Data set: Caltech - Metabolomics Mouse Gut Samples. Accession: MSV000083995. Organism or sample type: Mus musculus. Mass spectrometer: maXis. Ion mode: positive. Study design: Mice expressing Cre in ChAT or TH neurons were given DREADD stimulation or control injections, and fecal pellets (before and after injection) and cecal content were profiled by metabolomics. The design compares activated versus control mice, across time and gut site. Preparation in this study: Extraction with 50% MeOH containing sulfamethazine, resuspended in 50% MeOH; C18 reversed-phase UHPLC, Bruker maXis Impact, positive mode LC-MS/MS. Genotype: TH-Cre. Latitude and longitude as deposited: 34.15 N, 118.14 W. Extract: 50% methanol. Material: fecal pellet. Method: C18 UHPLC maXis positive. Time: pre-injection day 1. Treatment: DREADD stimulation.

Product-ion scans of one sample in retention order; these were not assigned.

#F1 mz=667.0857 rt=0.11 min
622.032 | 999
623.032 | 180
540.008 | 101
624.041 | 40

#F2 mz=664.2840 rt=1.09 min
622.029 | 999
126.055 | 116
623.037 | 113
200.097 | 96
540.007 | 82
158.083 | 55
144.068 | 52
218.100 | 51

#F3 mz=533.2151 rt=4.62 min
142.939 | 999
415.320 | 131
533.213 | 129
531.349 | 72
417.238 | 69
413.266 | 65
530.351 | 61
144.939 | 47

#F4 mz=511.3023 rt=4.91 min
511.305 | 999

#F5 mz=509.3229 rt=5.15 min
509.321 | 999
147.120 | 55

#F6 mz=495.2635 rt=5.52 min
495.309 | 999

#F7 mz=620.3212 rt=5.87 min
540.006 | 999
477.991 | 369
558.016 | 304
455.989 | 206
393.970 | 186
475.996 | 186
230.042 | 155
415.975 | 126
413.975 | 112
541.003 | 109

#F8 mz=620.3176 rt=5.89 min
540.006 | 999
477.989 | 348
558.018 | 322
475.993 | 179
393.970 | 177
415.973 | 156
455.989 | 145
541.011 | 113
331.954 | 111
413.974 | 107

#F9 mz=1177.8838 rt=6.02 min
357.279 | 999
358.283 | 260
375.290 | 180
785.592 | 131
786.595 | 74
339.268 | 57
376.293 | 50
359.286 | 34
767.582 | 25

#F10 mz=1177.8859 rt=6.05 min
357.280 | 999
358.283 | 257
375.290 | 160
785.589 | 106
339.269 | 60
786.596 | 51
376.293 | 43
359.287 | 41
767.582 | 24

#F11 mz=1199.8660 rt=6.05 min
415.283 | 999
416.286 | 248
413.267 | 241
807.576 | 116
433.293 | 93
808.578 | 81
414.271 | 64
417.289 | 41
434.296 | 26
809.576 | 24

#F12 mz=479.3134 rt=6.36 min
479.313 | 999

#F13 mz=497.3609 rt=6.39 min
495.309 | 999
497.358 | 512

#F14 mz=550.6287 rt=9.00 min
550.629 | 999
184.891 | 52

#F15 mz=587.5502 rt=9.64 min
587.550 | 999
558.021 | 26

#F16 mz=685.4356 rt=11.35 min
685.434 | 999

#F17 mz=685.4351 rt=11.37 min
685.435 | 999
559.527 | 7

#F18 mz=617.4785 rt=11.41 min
559.518 | 999
560.514 | 268
540.002 | 138
558.017 | 80
477.996 | 74
329.970 | 71
413.980 | 65
615.581 | 57

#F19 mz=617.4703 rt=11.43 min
559.516 | 999
560.516 | 340
540.002 | 144
615.578 | 92
561.518 | 83
393.971 | 77
415.975 | 73
477.984 | 65
558.014 | 58
